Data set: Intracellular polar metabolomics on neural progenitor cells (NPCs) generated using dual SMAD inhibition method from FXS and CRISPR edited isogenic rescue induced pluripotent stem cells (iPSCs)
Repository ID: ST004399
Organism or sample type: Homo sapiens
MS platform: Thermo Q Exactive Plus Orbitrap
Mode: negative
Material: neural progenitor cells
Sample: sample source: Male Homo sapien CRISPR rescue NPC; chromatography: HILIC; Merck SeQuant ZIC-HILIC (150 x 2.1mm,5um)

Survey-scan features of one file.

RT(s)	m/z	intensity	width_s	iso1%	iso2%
89	178.061	1.5e5	33	-	-
89	163.050	8.8e4	10	-	-
89	216.052	8.5e4	10	-	-
91	80.964	8.4e5	19	-	-
91	155.035	1.0e5	13	-	-
91	84.027	9.3e4	6	-	-
92	134.053	1.6e5	7	-	-
92	156.943	1.3e5	43	-	-
92	139.974	1.1e5	14	-	-
92	153.055	1.1e5	27	-	-
94	153.066	1.1e5	16	-	-
94	84.044	9.6e4	11	-	-
94	183.077	8.9e4	13	-	-
95	132.041	1.7e5	88	-	-
95	146.045	1.0e5	26	-	-
95	103.002	9.7e4	7	-	-
96	182.046	8.4e4	11	-	-
98	94.003	2.4e5	11	-	-
98	138.030	1.8e5	31	-	-
98	151.062	1.5e5	4	-	-
98	177.041	1.2e5	26	-	-
98	108.032	1.1e5	29	-	-
98	201.089	9.0e4	13	-	-
98	100.003	8.8e4	7	-	-
98	190.050	8.4e4	7	-	-
99	133.996	1.4e5	13	-	-
99	219.077	8.9e4	6	-	-
99	96.968	8.2e4	13	-	-
101	134.041	3.7e5	16	-	-
101	134.062	1.3e5	14	-	-
101	190.061	8.8e4	9	-	-
101	163.049	8.7e4	9	-	-
102	76.003	1.9e5	7	-	-
102	154.983	8.7e4	20	-	-
104	134.042	4.8e5	7	-	-
104	170.045	8.9e4	11	-	-
104	204.066	8.2e4	14	-	-
105	773.535	7.6e5	7	42	20
105	797.535	3.9e5	7	-	-
105	134.053	3.4e5	9	-	-
105	771.520	3.4e5	7	-	-
105	799.551	3.3e5	7	44	-
105	795.520	2.8e5	7	-	-
105	745.504	2.1e5	6	-	-
105	823.550	1.5e5	6	-	-
105	203.093	1.5e5	16	-	-
105	769.504	1.2e5	6	-	-
105	155.035	1.1e5	11	-	-
105	136.014	1.1e5	6	-	-
105	213.077	1.0e5	29	-	-
105	499.150	2.2e5	5	30	-
105	513.166	1.8e5	6	26	-
105	485.134	1.7e5	6	28	-
106	747.520	5.1e5	10	-	-
108	838.562	6.2e5	9	54	-
108	836.545	3.4e5	7	-	-
108	808.515	2.5e5	9	56	-
108	911.565	1.1e5	6	-	-
108	406.776	1.1e5	9	56	-
108	207.077	1.0e5	21	-	-
108	117.045	9.1e4	17	-	-
108	405.769	1.8e5	7	52	-
108	451.452	1.3e5	9	-	-
108	337.206	1.0e5	9	-	-
109	810.531	8.7e5	9	60	-
109	788.546	8.2e5	10	-	-
109	473.283	8.0e5	8	28	-
109	812.546	6.0e5	9	49	-
109	760.514	5.6e5	11	60	-
109	134.041	4.1e5	9	-	-
109	758.499	4.1e5	9	41	-
109	748.528	3.9e5	18	-	-
109	840.577	3.4e5	7	-	-
109	353.216	3.3e5	8	22	-
109	404.761	3.0e5	6	53	-
109	393.769	2.6e5	7	65	-
109	814.559	2.6e5	9	-	-
109	784.515	2.2e5	7	-	-
109	379.753	2.1e5	7	55	-
109	861.551	2.0e5	9	-	-
109	489.278	2.0e5	9	32	-
109	785.518	1.8e5	7	-	-
109	337.185	1.7e5	7	-	-
109	156.056	1.5e5	16	-	-
109	378.745	1.4e5	9	-	-
109	317.139	1.4e5	3	-	-
109	367.231	1.4e5	9	-	-
109	859.534	1.4e5	10	-	-
109	751.549	1.3e5	6	-	-
109	419.784	1.2e5	6	68	-
109	381.247	1.0e5	10	-	-
109	417.769	9.9e4	7	-	-
109	333.280	9.0e4	11	-	-
109	309.174	5.0e5	7	-	-
109	323.169	3.8e5	7	18	54
109	279.164	2.3e5	7	-	-
109	418.777	2.2e5	7	64	-
109	580.339	1.9e5	11	-	-
109	333.171	1.8e5	7	-	-
109	367.358	1.5e5	10	-	-
109	409.405	1.5e5	9	26	-
109	564.345	1.3e5	9	-	-
109	397.226	1.0e5	9	-	-
109	493.499	8.5e4	9	-	-
109	547.283	8.5e4	9	-	-
111	883.536	8.1e5	10	50	-
111	764.525	7.3e5	13	46	-
111	766.540	5.7e5	13	41	29
111	742.541	5.2e5	24	55	-
111	392.761	4.7e5	7	53	-
111	183.010	2.5e5	9	-	-
111	277.145	2.5e5	9	-	-
111	353.201	2.0e5	10	-	-
111	305.216	1.9e5	10	-	-
111	132.019	1.8e5	40	-	-
111	162.030	1.7e5	16	-	-
111	191.093	1.6e5	16	-	-
111	142.040	1.6e5	7	-	-
111	738.508	1.5e5	9	-	-
111	169.051	1.3e5	19	-	-
111	369.301	9.5e4	9	-	-
111	291.200	3.4e5	7	13	-
111	596.334	2.5e5	12	32	-
111	328.183	2.2e5	7	-	-
111	251.105	1.7e5	6	-	-
111	229.084	1.5e5	9	-	-
111	252.100	1.4e5	10	-	-
111	313.238	1.3e5	17	-	-
111	342.247	1.2e5	7	-	-
111	253.121	1.0e5	4	-	-
111	264.100	9.3e4	9	-	-
111	271.095	8.3e4	4	-	-
111	319.231	8.1e4	9	-	-
112	313.079	4.2e5	12	21	-
112	277.185	3.6e5	9	-	-
112	714.510	3.5e5	13	-	-
112	789.549	3.4e5	11	-	-
112	722.514	3.3e5	14	47	-
112	309.153	3.1e5	7	20	-
112	750.546	2.9e5	17	-	-
112	740.524	1.9e5	11	-	-
112	314.247	1.5e5	7	-	-
112	303.233	1.4e5	28	-	-
112	149.009	1.3e5	10	-	-
112	325.311	1.2e5	11	-	-
112	70.816	1.1e5	6	-	-
112	370.278	9.9e4	9	-	-
112	79.956	9.1e4	6	-	-
112	536.505	3.8e5	7	38	-
112	321.220	3.3e5	10	16	-
112	295.137	2.3e5	7	-	-
112	249.149	2.0e5	17	25	-
112	697.292	1.7e5	7	31	-
112	298.247	1.5e5	10	-	-
112	305.249	1.4e5	21	-	-
112	224.027	1.2e5	13	-	-
112	266.116	1.0e5	13	-	-
112	300.152	9.3e4	6	-	-
112	339.291	8.4e4	7	-	-
113	239.060	7.6e5	14	-	-
113	223.028	6.4e5	12	-	-
113	269.249	4.4e5	10	18	-
113	279.233	4.0e5	11	23	-
113	868.572	2.1e5	10	39	-
113	269.131	1.8e5	9	-	-
113	749.533	1.7e5	13	-	-
113	312.291	1.2e5	14	-	-
113	240.059	1.1e5	11	-	-
113	170.081	1.0e5	9	-	-
114	447.134	6.7e5	9	20	-
114	672.470	2.6e5	18	-	-
114	431.317	1.6e5	15	43	-
114	267.233	8.9e4	10	-	-
115	269.212	8.6e5	10	20	-
115	241.217	7.6e5	11	16	-
115	297.244	6.7e5	10	-	-
115	149.046	5.4e5	46	-	-
115	253.217	4.5e5	16	18	89
115	299.259	3.8e5	10	26	-
115	237.089	3.0e5	16	-	-
115	239.201	2.9e5	9	22	-
115	870.587	2.5e5	16	-	-
115	203.057	2.3e5	7	-	-
115	845.575	2.3e5	10	-	-
115	388.155	1.9e5	9	24	-
115	295.228	1.8e5	6	-	-
115	297.047	1.7e5	13	-	-
115	842.555	1.7e5	13	-	-
115	286.215	1.6e5	9	-	-
115	166.040	1.5e5	10	-	-
115	336.327	1.2e5	11	-	-
115	114.027	1.1e5	6	-	-
115	282.111	1.0e5	9	-	-
115	509.288	9.1e4	10	-	-
115	242.068	8.4e4	7	-	-
115	248.080	4.5e5	9	23	-
115	643.435	1.2e5	16	52	-
115	669.451	1.0e5	13	-	-
115	698.485	9.9e4	13	-	-
115	305.189	9.0e4	10	-	-
116	846.588	8.1e5	18	60	21
116	790.524	2.8e5	14	52	-
116	816.541	2.3e5	11	-	-
116	716.524	2.0e5	18	-	-
116	646.454	1.5e5	16	-	-
116	225.186	1.2e5	11	-	-
116	146.024	1.1e5	14	-	-
116	255.272	9.3e4	6	-	-
116	349.144	9.0e4	10	-	-
116	223.134	8.6e4	16	-	-
117	239.129	1.4e5	10	-	-
117	255.215	1.3e5	6	-	-
117	688.493	8.9e4	16	-	-
118	671.467	5.5e5	13	-	-
118	213.186	5.0e5	10	-	-
118	844.572	4.1e5	14	-	-
118	168.988	1.7e5	7	-	-
118	221.154	1.5e5	14	-	-
118	872.602	1.5e5	14	-	-
118	236.096	1.3e5	7	-	-
118	751.548	1.2e5	9	-	-
118	299.087	9.8e4	7	-	-
118	195.138	9.1e4	7	-	-
118	257.212	8.7e4	10	-	-
118	285.134	8.4e4	9	-	-
118	673.482	4.9e5	22	39	-
118	645.451	3.3e5	16	-	-
118	355.168	2.2e5	11	-	-
118	263.142	1.1e5	9	-	-
118	270.208	8.6e4	9	-	-
119	197.154	4.4e5	7	-	-
119	699.498	2.4e5	19	55	-
119	697.482	1.8e5	18	-	-
119	752.560	1.4e5	30	-	-
119	255.197	1.3e5	13	-	-
119	126.018	1.2e5	6	-	-
119	744.553	1.2e5	24	-	-
119	175.080	1.1e5	9	-	-
119	385.166	1.1e5	10	-	-
119	197.082	9.3e4	6	-	-
119	225.149	8.3e4	14	-	-
119	269.139	5.4e5	9	17	-
119	271.228	5.0e5	11	20	-
119	385.179	2.6e5	9	24	-
119	265.108	1.6e5	10	-	-
119	558.321	1.4e5	13	-	-
119	556.305	1.2e5	11	28	-
119	283.192	1.0e5	10	-	-
119	401.088	8.2e4	7	-	-
121	76.003	4.7e5	6	-	-
121	152.046	3.4e5	9	-	-
121	132.019	2.3e5	9	-	-
121	203.093	2.3e5	24	-	-
121	191.093	2.3e5	9	-	-
121	138.030	2.2e5	9	-	-
121	98.035	2.1e5	6	-	-
121	142.040	1.9e5	6	-	-
121	188.093	1.7e5	21	-	-
121	95.013	1.7e5	10	-	-
121	149.035	1.6e5	6	-	-
121	122.071	1.5e5	18	-	-
121	205.073	1.3e5	6	-	-
121	218.104	1.1e5	11	-	-
121	117.045	9.7e4	7	-	-
121	115.029	9.6e4	6	-	-
121	227.165	8.2e4	10	-	-
122	87.007	7.9e5	93	-	-
122	211.133	6.8e5	10	13	-
122	185.154	4.7e5	11	-	-
122	528.274	2.9e5	10	28	-
122	188.038	1.1e5	6	-	-
123	209.154	5.2e5	9	-	-
123	134.040	4.3e5	10	-	-
123	530.326	2.5e5	10	31	-
123	528.310	2.2e5	11	31	-
123	161.060	1.6e5	11	-	-
123	134.061	1.5e5	11	-	-
123	133.997	1.4e5	26	-	-
123	207.139	1.3e5	11	-	-
123	136.039	1.2e5	31	-	-
123	125.043	1.1e5	6	-	-
123	362.172	1.1e5	10	-	-
123	285.207	8.6e4	18	-	-
124	253.145	7.6e5	7	14	-
125	763.562	4.8e5	20	-	-
125	135.970	1.4e5	9	-	-
125	522.284	1.2e5	10	26	-
125	524.300	1.1e5	11	-	-
125	172.957	9.0e4	6	-	-
125	502.295	1.4e5	14	30	-
125	417.156	1.2e5	11	33	-
126	500.279	6.0e5	10	32	-
126	478.294	5.1e5	10	24	-
126	616.472	3.5e5	17	39	-
126	329.190	1.8e5	7	17	-
126	185.111	1.2e5	27	-	-
126	795.559	9.8e4	13	-	-
126	462.300	8.4e4	11	-	-
126	270.117	8.4e4	7	-	-
127	365.139	7.8e5	12	25	3
128	124.050	8.8e5	14	-	-
128	108.019	6.9e5	13	-	-
128	149.046	5.4e5	13	-	-
128	173.082	5.2e5	30	-	-
128	133.059	2.7e5	24	-	-
128	138.030	2.4e5	11	-	-
128	764.564	2.1e5	18	-	-
128	480.311	2.1e5	11	27	-
128	893.498	2.0e5	11	-	-
128	178.061	1.9e5	16	-	-
128	142.040	1.8e5	7	-	-
128	98.035	1.8e5	11	-	-
128	155.035	1.8e5	13	-	-
128	135.019	1.7e5	26	-	-
128	176.046	1.6e5	13	-	-
128	158.035	1.5e5	13	-	-
128	72.992	1.5e5	28	-	-
128	213.149	1.5e5	11	-	-
128	937.524	1.5e5	7	-	-
128	199.133	1.2e5	9	-	-
128	164.034	1.2e5	13	-	-
128	155.045	1.1e5	13	-	-
128	482.757	9.7e4	16	-	-
128	189.041	9.6e4	6	-	-
128	201.089	8.8e4	7	-	-
128	226.084	8.3e4	4	-	-
128	582.342	2.0e5	10	31	-
129	99.019	7.7e5	11	-	-
129	110.035	7.2e5	11	-	-
129	138.066	5.0e5	13	-	-
129	155.107	4.2e5	9	-	-
129	96.055	4.0e5	14	-	-
129	76.003	4.0e5	11	-	-
129	111.055	3.6e5	11	-	-
129	221.082	2.7e5	7	-	-
129	164.046	2.7e5	16	-	-
129	805.445	2.6e5	10	44	-
129	761.419	2.3e5	11	-	-
129	849.472	2.2e5	10	41	-
129	113.034	2.1e5	27	-	-
129	146.054	2.0e5	16	-	-
129	104.024	1.9e5	11	-	-
129	115.014	1.8e5	7	-	-
129	452.279	1.6e5	10	24	-
129	205.073	1.6e5	11	-	-
129	140.045	1.5e5	10	-	-
129	151.061	1.4e5	7	-	-
129	79.029	1.4e5	9	-	-
129	193.086	1.0e5	7	-	-
129	223.109	9.6e4	13	-	-
129	218.068	9.1e4	11	-	-
129	436.284	8.9e4	11	29	-
131	177.091	7.6e5	10	-	-
131	717.393	2.0e5	9	-	-
131	115.050	1.7e5	11	-	-
131	482.255	1.6e5	16	-	-
131	153.066	1.3e5	14	-	-
131	119.049	1.2e5	9	-	-
131	167.057	1.2e5	10	-	-
131	177.055	1.2e5	14	-	-
131	435.252	1.1e5	11	24	-
131	155.082	1.1e5	9	-	-
131	136.014	1.0e5	13	-	-
131	178.050	1.0e5	11	-	-
131	229.072	8.9e4	4	-	-
131	673.366	2.1e5	11	34	10
131	629.340	1.0e5	11	34	-
132	556.326	2.6e5	10	32	-
132	409.236	1.3e5	11	21	-
132	156.066	1.1e5	11	-	-
132	148.014	1.1e5	7	-	-
132	155.070	1.1e5	16	-	-
132	169.061	1.0e5	20	-	-
132	136.053	9.7e4	10	-	-
132	483.262	8.1e4	16	52	-
133	134.041	4.3e5	16	-	-
133	163.075	1.7e5	14	-	-
133	93.044	1.0e5	6	-	-
135	180.077	9.2e4	7	-	-
135	181.061	8.7e4	11	-	-
135	141.091	8.2e4	14	-	-
136	242.176	6.1e5	7	15	-
136	199.115	4.3e5	10	-	-
136	217.091	1.2e5	44	-	-
136	182.046	1.2e5	11	-	-
136	218.104	1.1e5	6	-	-
136	163.049	1.1e5	18	-	-
136	197.082	1.0e5	14	-	-
136	147.084	9.0e4	7	-	-
138	137.060	9.7e4	17	-	-
139	203.001	4.3e5	9	-	-
139	415.140	1.5e5	6	24	-
139	134.057	1.3e5	7	-	-
139	118.021	9.0e4	6	-	-
140	185.027	2.1e5	9	-	-
140	720.898	1.8e5	9	72	-
140	133.997	1.5e5	74	-	-
140	134.055	1.1e5	10	-	-
140	187.097	9.6e4	17	-	-
140	188.038	9.4e4	9	-	-
